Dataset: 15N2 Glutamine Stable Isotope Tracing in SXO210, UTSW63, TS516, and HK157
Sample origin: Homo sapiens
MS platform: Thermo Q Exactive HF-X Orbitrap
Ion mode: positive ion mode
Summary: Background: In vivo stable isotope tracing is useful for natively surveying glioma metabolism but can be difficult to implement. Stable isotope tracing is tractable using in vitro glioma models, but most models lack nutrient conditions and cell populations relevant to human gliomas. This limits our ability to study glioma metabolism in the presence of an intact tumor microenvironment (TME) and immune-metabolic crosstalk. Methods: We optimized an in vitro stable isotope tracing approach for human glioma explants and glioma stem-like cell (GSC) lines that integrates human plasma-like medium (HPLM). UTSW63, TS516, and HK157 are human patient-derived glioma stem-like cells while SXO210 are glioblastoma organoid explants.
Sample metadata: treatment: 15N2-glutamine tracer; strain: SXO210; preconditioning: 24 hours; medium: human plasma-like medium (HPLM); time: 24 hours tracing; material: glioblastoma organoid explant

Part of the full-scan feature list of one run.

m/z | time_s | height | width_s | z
84.044 | 86 | 2.4e5 | 10 | -
125.090 | 86 | 1.9e5 | 28 | -
481.259 | 86 | 1.8e5 | 7 | -
300.288 | 87 | 6.5e5 | 51 | -
198.148 | 87 | 4.6e5 | 19 | -
745.619 | 87 | 4.4e5 | 32 | -
412.766 | 87 | 2.5e5 | 7 | -
151.086 | 87 | 2.5e5 | 11 | -
789.297 | 87 | 2.2e5 | 12 | -
757.619 | 87 | 1.9e5 | 10 | -
702.561 | 89 | 3.7e5 | 9 | -
216.159 | 89 | 3.7e5 | 23 | -
759.636 | 89 | 3.3e5 | 16 | -
741.526 | 89 | 3.1e5 | 25 | -
812.668 | 89 | 3.0e5 | 25 | -
437.234 | 89 | 2.6e5 | 10 | -
592.402 | 89 | 2.2e5 | 7 | -
120.089 | 89 | 1.8e5 | 11 | -
186.112 | 90 | 7.5e5 | 11 | -
457.406 | 90 | 6.6e5 | 24 | -
123.080 | 90 | 5.8e5 | 10 | -
78.173 | 90 | 5.6e5 | 17 | -
81.288 | 90 | 5.4e5 | 10 | -
302.304 | 90 | 4.7e5 | 11 | -
459.278 | 90 | 4.4e5 | 14 | -
725.554 | 90 | 3.9e5 | 42 | -
815.693 | 90 | 3.5e5 | 19 | -
504.403 | 90 | 3.2e5 | 17 | -
646.450 | 90 | 2.5e5 | 17 | -
354.408 | 91 | 6.6e5 | 30 | -
706.591 | 91 | 6.4e5 | 15 | -
155.154 | 91 | 6.2e5 | 12 | -
365.156 | 91 | 4.5e5 | 8 | -
349.182 | 91 | 3.3e5 | 10 | -
607.388 | 91 | 2.7e5 | 9 | -
116.070 | 91 | 2.5e5 | 19 | -
90.055 | 91 | 2.2e5 | 8 | -
225.270 | 92 | 5.0e5 | 13 | -
262.200 | 92 | 4.6e5 | 13 | -
816.644 | 92 | 2.4e5 | 11 | -
